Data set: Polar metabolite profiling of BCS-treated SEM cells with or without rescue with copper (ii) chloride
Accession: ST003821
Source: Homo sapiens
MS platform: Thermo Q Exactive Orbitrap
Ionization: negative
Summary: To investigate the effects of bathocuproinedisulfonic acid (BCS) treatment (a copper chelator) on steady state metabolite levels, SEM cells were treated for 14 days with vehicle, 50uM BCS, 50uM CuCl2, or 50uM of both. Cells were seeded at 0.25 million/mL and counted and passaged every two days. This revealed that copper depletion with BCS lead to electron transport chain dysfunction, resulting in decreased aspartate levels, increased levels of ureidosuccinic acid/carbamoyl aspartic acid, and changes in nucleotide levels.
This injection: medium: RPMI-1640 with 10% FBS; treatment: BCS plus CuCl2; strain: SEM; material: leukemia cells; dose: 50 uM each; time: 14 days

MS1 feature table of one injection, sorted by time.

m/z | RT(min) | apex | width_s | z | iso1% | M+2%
262.953 | 11.72 | 2.8e5 | 5 | - | - | -
282.994 | 11.72 | 2.7e5 | 27 | - | - | -
267.036 | 11.72 | 1.7e5 | 17 | - | - | -
340.931 | 11.72 | 1.5e5 | 6 | - | - | -
330.961 | 11.72 | 1.1e5 | 8 | - | - | -
390.982 | 11.74 | 3.4e5 | 9 | 1 | 16 | -
158.010 | 11.75 | 4.8e5 | 11 | - | - | -
360.971 | 11.75 | 1.7e5 | 9 | 1 | 9 | -
447.079 | 11.75 | 1.5e5 | 16 | 1 | 28 | -
114.020 | 11.75 | 1.0e5 | 15 | - | - | -
252.982 | 11.77 | 2.9e5 | 18 | 1 | 16 | -
444.905 | 11.77 | 2.2e5 | 18 | 1 | 30 | -
368.924 | 11.77 | 1.2e5 | 16 | - | - | -
366.928 | 11.79 | 1.2e6 | 18 | - | - | -
209.030 | 11.80 | 8.3e5 | 18 | - | - | -
198.954 | 11.80 | 5.0e5 | 21 | - | - | -
744.087 | 11.80 | 2.7e5 | 12 | 1 | 35 | -
88.965 | 11.80 | 2.6e5 | 6 | - | - | -
371.539 | 11.80 | 1.6e5 | 12 | 2 | 29 | -
197.958 | 11.80 | 1.3e5 | 23 | - | - | -
93.019 | 11.80 | 1.1e5 | 174 | - | - | -
228.921 | 11.80 | 9.5e4 | 14 | - | - | -
617.956 | 11.82 | 2.8e5 | 13 | 1 | 41 | -
209.976 | 11.82 | 1.6e6 | 14 | - | - | -
289.949 | 11.82 | 9.0e5 | 16 | - | - | -
348.917 | 11.82 | 5.2e5 | 18 | - | - | -
312.943 | 11.82 | 4.1e5 | 13 | - | - | -
211.972 | 11.82 | 3.4e5 | 14 | - | - | -
402.926 | 11.82 | 3.1e5 | 10 | - | - | -
89.010 | 11.82 | 3.0e5 | 11 | - | - | -
88.990 | 11.82 | 2.8e5 | 8 | - | - | -
222.936 | 11.82 | 2.5e5 | 11 | - | - | -
367.927 | 11.82 | 2.5e5 | 18 | - | - | -
221.944 | 11.82 | 2.3e5 | 9 | - | - | -
226.932 | 11.82 | 2.1e5 | 7 | - | - | -
271.938 | 11.82 | 2.0e5 | 17 | - | - | -
203.020 | 11.82 | 1.9e5 | 20 | - | - | -
186.965 | 11.82 | 1.8e5 | 14 | - | - | -
347.921 | 11.82 | 1.4e5 | 17 | - | - | -
233.011 | 11.82 | 9.6e4 | 11 | - | - | -
